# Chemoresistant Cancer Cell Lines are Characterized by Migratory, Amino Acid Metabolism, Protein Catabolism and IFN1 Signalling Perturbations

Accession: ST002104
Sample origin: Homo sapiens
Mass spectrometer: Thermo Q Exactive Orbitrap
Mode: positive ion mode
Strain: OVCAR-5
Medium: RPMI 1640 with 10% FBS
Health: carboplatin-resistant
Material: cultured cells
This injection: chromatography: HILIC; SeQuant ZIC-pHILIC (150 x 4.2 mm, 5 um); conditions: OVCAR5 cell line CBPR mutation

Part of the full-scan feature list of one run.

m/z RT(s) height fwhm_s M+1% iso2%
784.582 338 7.2e5 57 - -
329.845 338 6.7e5 6 - -
215.035 339 1.9e6 88 - -
455.349 339 1.7e6 26 - -
131.962 339 9.9e5 62 - -
147.004 339 7.4e5 22 - -
226.912 339 7.3e5 15 - -
121.958 339 5.8e5 25 - -
242.792 340 1.0e6 54 - -
333.811 340 8.4e5 21 - -
680.571 340 6.2e5 32 - -
281.095 341 1.4e6 15 - -
326.829 341 7.3e5 10 - -
244.201 342 1.6e6 8 - -
171.149 342 5.9e5 21 - -
145.001 343 3.5e6 5 - -
471.376 343 2.9e6 24 19 -
146.958 343 1.7e6 11 - -
146.999 343 1.6e6 6 - -
233.953 343 7.2e5 6 - -
233.870 343 7.0e5 9 - -
376.748 343 6.0e5 13 - -
352.133 344 2.3e6 10 - -
192.102 344 5.5e5 13 - -
204.123 345 1.2e6 5 - -
298.114 345 6.0e5 8 - -
190.054 346 2.7e6 5 - -
212.149 346 8.9e5 5 - -
190.108 346 8.1e5 13 - -
176.074 346 7.9e5 14 - -
144.973 347 3.1e6 15 - -
267.145 347 2.5e6 7 - -
173.128 347 2.1e6 5 - -
330.124 347 2.0e6 8 - -
146.968 347 1.8e6 17 - -
146.971 347 1.7e6 5 - -
162.058 347 1.6e6 5 - -
332.122 347 8.6e5 9 - -
340.281 347 6.4e5 35 - -
196.884 348 2.1e6 98 - -
211.108 348 2.1e6 27 - -
91.054 348 1.2e6 6 - -
227.677 348 6.5e5 7 - -
235.080 348 5.8e5 22 - -
100.112 348 5.5e5 29 - -
145.027 348 1.6e6 24 - -
295.017 348 7.2e5 24 - -
138.066 349 1.5e6 10 - -
161.079 349 1.2e6 16 - -
217.033 349 1.0e6 35 - -
253.991 349 8.2e5 17 - -
419.057 349 6.9e5 4 - -
335.809 349 6.7e5 26 - -
214.100 349 6.0e5 13 - -
144.103 349 5.5e5 5 - -
145.001 350 3.5e6 8 - -
168.123 350 2.1e6 23 - -
147.000 350 1.7e6 5 - -
212.897 350 1.1e6 25 - -
153.859 350 7.2e5 89 - -
128.953 350 6.7e5 38 - -
233.954 350 6.0e5 13 - -
119.090 350 5.4e5 22 - -
192.069 351 2.9e6 21 - -
244.878 351 2.2e6 58 - -
130.086 351 7.2e5 33 - -
356.067 351 7.0e5 59 - -
180.066 352 2.0e6 20 - -
238.915 352 1.8e6 84 - -
362.017 352 6.5e5 11 - -
174.022 352 6.5e5 28 - -
298.079 352 6.4e5 12 - -
180.090 352 5.5e5 18 - -
151.097 353 3.6e6 24 - -
144.066 353 9.6e5 43 - -
128.071 354 3.6e6 30 - -
232.191 354 6.0e5 29 - -
235.888 355 7.3e5 19 - -
144.967 356 3.0e6 20 - -
146.964 356 1.4e6 14 - -
145.008 356 6.7e5 9 - -
196.058 356 5.5e5 15 - -
247.173 357 8.7e5 15 - -
299.100 358 2.9e6 47 - -
144.938 358 1.5e6 22 - -
136.062 358 1.1e6 50 - -
208.064 358 6.0e5 30 - -
331.109 358 5.4e5 12 - -
144.963 359 2.6e6 11 - -
354.119 359 1.8e6 37 - -
146.996 359 1.3e6 11 - -
360.018 360 1.2e6 26 - -
148.043 360 7.0e5 46 - -
326.823 360 5.8e5 15 - -
114.055 361 7.8e5 24 - -
326.829 361 6.7e5 7 - -
376.748 363 5.6e5 8 - -
298.079 364 5.7e5 42 - -
298.114 364 5.6e5 18 - -
240.794 367 7.8e5 35 - -
145.004 368 2.1e6 11 - -
233.924 368 1.1e6 11 - -
147.003 368 9.3e5 9 - -
246.876 370 1.2e6 8 - -
327.847 371 2.8e6 106 - -
336.180 371 7.6e5 31 - -
147.029 371 6.7e5 26 - -
233.939 372 9.1e5 14 - -
145.002 373 2.2e6 12 - -
144.960 373 1.8e6 13 - -
146.959 373 8.1e5 17 - -
422.744 374 9.2e5 24 - -
168.069 374 8.8e5 6 - -
326.823 374 6.0e5 6 - -
285.816 375 2.6e6 109 - -
145.008 375 8.6e5 10 - -
333.811 375 6.6e5 14 - -
145.027 376 1.4e6 49 - -
146.996 377 8.2e5 16 - -
146.968 378 1.2e6 33 - -
144.934 378 8.7e5 15 - -
145.868 378 8.1e5 10 - -
144.104 378 7.8e5 8 - -
212.085 379 6.5e5 34 - -
355.113 380 6.2e5 13 - -
147.000 381 1.0e6 15 - -
326.829 381 5.9e5 7 - -
375.098 382 2.4e6 35 - -
144.967 382 2.0e6 12 - -
370.753 382 1.4e6 66 - -
186.124 382 5.7e5 7 - -
362.016 382 5.5e5 5 - -
501.715 387 9.2e5 33 - -
145.005 389 2.0e6 16 - -
374.748 389 1.7e6 46 - -
372.750 390 2.5e6 86 - -
331.724 390 7.1e5 44 - -
147.004 390 6.9e5 7 - -
461.684 391 1.0e6 57 - -
168.069 391 8.9e5 9 - -
376.748 391 7.5e5 29 - -
212.106 391 5.4e5 6 - -
405.199 397 5.9e5 15 - -
416.779 398 2.4e6 92 - -
144.962 398 1.8e6 12 - -
418.777 398 9.1e5 45 - -
144.934 398 6.7e5 7 - -
239.128 399 5.6e5 50 - -
329.845 399 5.8e5 37 - -
678.576 400 7.7e5 28 - -
146.958 400 7.2e5 6 - -
232.191 401 8.3e5 47 - -
589.645 402 2.3e6 35 - -
257.150 402 1.7e6 55 - -
503.714 402 1.6e6 33 - -
419.773 402 9.2e5 65 - -
144.102 402 6.6e5 6 - -
400.244 403 2.1e6 38 - -
773.504 403 1.0e6 24 - -
686.569 403 9.9e5 32 - -
316.285 403 6.6e5 24 - -
277.199 403 6.0e5 11 - -
775.502 403 5.9e5 26 - -
769.507 406 8.4e5 28 - -
351.752 407 1.3e6 7 - -
684.572 408 2.1e6 35 - -
410.326 408 1.1e6 20 - -
147.002 408 9.3e5 18 - -
470.335 408 6.7e5 8 - -
682.574 409 2.6e6 36 - -
508.706 409 2.0e6 45 - -
195.123 409 1.7e6 25 - -
498.402 409 1.2e6 16 - -
463.682 409 1.2e6 37 - -
351.250 409 2.7e6 13 - -
680.573 409 2.3e6 38 - -
276.196 409 2.0e6 89 - -
288.253 409 1.8e6 113 - -
597.638 409 1.4e6 24 - -
771.505 409 1.3e6 30 - -
604.197 409 7.9e5 16 - -
462.359 409 7.9e5 5 - -
724.569 410 1.2e6 16 - -
784.060 410 1.0e6 9 - -
387.249 411 3.1e6 27 - -
456.353 411 1.3e6 17 - -
340.303 411 1.3e6 8 - -
515.266 411 8.3e5 15 - -
453.378 411 7.9e5 5 - -
313.176 413 6.3e5 36 - -
698.544 414 3.0e6 15 - -
276.728 414 1.6e6 20 - -
227.677 414 1.4e6 19 - -
507.990 414 1.1e6 6 - -
332.122 414 1.0e6 9 - -
695.127 414 1.0e6 22 - -
113.335 414 9.2e5 15 - -
606.197 414 8.6e5 20 - -
216.160 414 5.6e5 8 - -
330.124 415 2.3e6 5 - -
419.056 415 1.6e6 8 - -
331.254 415 1.2e6 16 - -
464.335 415 1.1e6 7 52 -
85.064 415 5.8e5 23 - -
289.097 415 5.7e5 8 - -
421.055 416 1.6e6 5 - -
204.123 417 2.5e6 6 - -
240.123 417 1.9e6 6 - -
100.112 417 1.8e6 8 - -
402.234 417 9.4e5 4 - -
168.123 418 3.3e6 5 - -
267.145 418 2.3e6 5 - -
272.233 418 2.2e6 7 - -
209.165 418 2.1e6 9 - -
325.121 418 1.9e6 5 - -
194.062 418 1.1e6 4 - -
453.236 418 8.5e5 7 - -
146.959 418 7.6e5 10 - -
239.139 419 2.7e6 5 - -
161.071 419 2.1e6 5 - -
461.857 419 1.8e6 14 - -
377.045 419 1.2e6 8 - -
440.177 419 3.0e6 4 - -
235.118 419 2.8e6 3 - -
217.107 419 2.5e6 5 - -
371.265 419 2.4e6 3 - -
260.185 419 2.2e6 4 - -
130.086 419 1.8e6 5 - -
598.418 419 1.5e6 5 - -
580.908 419 1.2e6 5 - -
232.118 419 1.1e6 5 - -
186.113 419 1.0e6 6 - -
224.092 419 1.0e6 4 - -
229.155 419 1.0e6 6 - -
92.058 419 8.0e5 19 - -
332.331 419 8.0e5 10 - -
146.060 420 3.3e6 3 - -
124.053 420 2.9e6 5 - -
160.097 420 2.5e6 5 - -
150.058 420 2.4e6 5 - -
118.065 420 2.3e6 4 - -
206.085 420 2.3e6 3 - -
91.054 420 2.3e6 5 - -
237.134 420 2.2e6 5 - -
474.881 420 1.8e6 5 - -
228.123 420 1.6e6 4 - -
190.108 420 1.5e6 4 - -
172.097 420 1.5e6 6 - -
380.173 420 1.2e6 5 - -
526.373 420 1.2e6 5 - -
188.128 420 1.2e6 4 - -
214.163 420 1.0e6 7 - -
172.006 420 9.8e5 4 - -
168.090 421 2.7e6 5 - -
133.081 421 2.1e6 5 - -
247.108 421 2.1e6 5 - -
184.097 421 1.7e6 8 - -
156.066 421 1.0e6 5 - -
402.071 422 1.1e6 6 - -
360.971 422 6.8e5 5 - -
135.102 422 6.5e5 7 - -
171.102 422 6.0e5 5 - -
509.185 423 3.2e6 7 - -
252.109 423 3.1e6 10 - -
304.300 423 1.3e6 11 - -
290.102 423 8.4e5 10 - -
196.058 423 8.3e5 5 - -
148.049 423 8.3e5 10 - -
270.041 424 6.1e5 5 - -
196.884 425 1.7e6 75 - -
145.029 425 1.2e6 24 - -
419.773 425 8.4e5 28 - -
206.048 425 6.5e5 12 - -
137.071 426 9.1e5 20 - -
131.016 426 7.8e5 10 - -
233.891 426 6.8e5 6 - -
747.608 427 5.9e5 8 - -
144.960 428 3.6e6 5 - -
147.000 428 2.0e6 6 - -
146.958 428 1.7e6 6 - -
248.175 428 1.6e6 16 - -
600.405 428 1.3e6 65 - -
146.964 428 1.1e6 11 - -
227.187 428 8.0e5 8 - -
146.081 429 1.2e6 11 - -
146.996 429 8.2e5 10 - -
130.032 429 7.4e5 12 - -
412.783 430 1.4e6 45 - -
178.034 430 1.3e6 19 - -
123.048 430 8.8e5 9 - -
144.934 431 1.0e6 21 - -
113.071 433 7.7e5 53 - -
85.028 433 7.7e5 19 - -
501.716 433 6.5e5 12 - -
277.229 433 6.0e5 9 - -
241.155 433 5.6e5 18 - -
620.991 434 8.0e5 21 - -
519.040 434 7.9e5 14 - -
581.968 435 1.7e6 20 - -
670.899 435 8.7e5 21 - -
583.966 435 7.1e5 17 - -
733.556 435 6.0e5 17 - -
240.794 435 5.5e5 23 - -
599.401 436 3.3e6 77 - -
520.041 436 8.4e5 24 - -
279.159 436 7.1e5 23 - -
747.608 436 6.2e5 15 - -
200.038 436 5.8e5 6 - -
116.071 437 8.1e5 12 - -
336.180 437 6.0e5 33 - -
478.108 438 2.0e6 20 - -
579.969 438 1.7e6 20 41 -
621.986 438 1.5e6 18 52 -
517.040 438 1.5e6 10 - -
90.091 438 7.4e5 36 - -
242.792 438 7.4e5 38 - -
762.589 439 5.7e5 23 - -
518.044 440 1.3e6 20 - -
759.571 440 8.9e5 35 - -
368.138 440 7.2e5 31 - -
619.987 441 1.3e6 24 - -
147.076 441 6.6e5 15 - -
242.113 442 8.8e5 47 - -
140.082 444 8.8e5 13 - -
147.003 445 1.8e6 5 - -
146.961 445 1.7e6 5 - -
397.081 447 6.3e5 5 - -
154.050 448 8.7e5 11 - -
146.996 448 7.8e5 13 - -
233.113 449 6.3e5 15 - -
332.122 449 6.0e5 18 - -
244.154 450 2.6e6 20 - -
215.035 450 1.6e6 47 - -
151.862 450 9.5e5 84 - -
421.055 450 6.3e5 13 - -
233.092 450 5.8e5 16 - -
351.250 450 1.1e6 28 - -
242.880 450 1.0e6 11 - -
100.112 450 8.4e5 21 - -
146.027 451 1.2e6 18 - -
103.951 451 5.7e5 14 - -
144.966 453 2.4e6 20 - -
195.076 453 9.6e5 9 - -
224.059 453 7.7e5 16 - -
120.056 453 5.4e5 9 - -
208.064 454 7.8e5 30 - -
146.968 455 1.6e6 113 - -
330.124 455 1.4e6 15 - -
233.891 455 7.6e5 9 - -
139.050 457 1.1e6 25 - -
104.959 457 7.3e5 83 - -
232.191 457 7.3e5 41 - -
418.777 457 6.6e5 28 - -
397.080 458 9.0e5 14 - -
701.492 459 8.3e5 22 - -
454.892 459 7.4e5 14 - -
144.961 460 2.5e6 19 - -
361.962 460 2.4e6 14 - -
196.078 460 1.7e6 14 - -
170.095 460 1.5e6 5 - -
274.055 460 1.5e6 14 - -
450.895 460 1.4e6 9 - -
219.080 460 1.3e6 27 - -
134.081 460 8.7e5 14 - -
170.138 460 5.9e5 11 - -
273.029 460 3.1e6 12 - -
275.028 460 1.5e6 13 - -
166.980 460 6.4e5 10 - -
363.960 461 2.8e6 13 - -
145.029 461 1.4e6 93 - -
396.249 461 1.1e6 10 - -
124.076 461 1.1e6 12 - -
347.141 461 1.1e6 10 - -
189.123 461 8.6e5 5 - -
305.085 461 7.4e5 14 - -
220.129 461 6.7e5 5 - -
150.112 461 6.3e5 35 - -
244.263 462 1.1e6 44 - -
91.054 463 5.5e5 13 - -
452.894 464 1.3e6 9 - -
617.406 465 1.7e6 26 - -
170.105 465 1.3e6 13 - -
286.103 465 1.2e6 13 - -
144.934 465 9.9e5 22 - -
195.123 465 9.0e5 8 - -
154.061 465 7.1e5 15 - -
233.953 465 6.6e5 17 - -
637.385 466 3.2e6 26 42 -
283.104 466 3.2e6 14 - -
209.102 466 6.9e5 15 - -
386.052 467 5.8e5 5 - -
144.966 468 2.1e6 15 - -
146.964 468 9.1e5 16 - -
374.237 469 1.1e6 45 - -
377.145 469 8.0e5 19 - -
227.187 469 7.7e5 16 - -
146.934 469 7.2e5 76 - -
505.712 469 5.7e5 5 - -
249.185 469 5.6e5 7 - -
123.955 469 5.5e5 12 - -
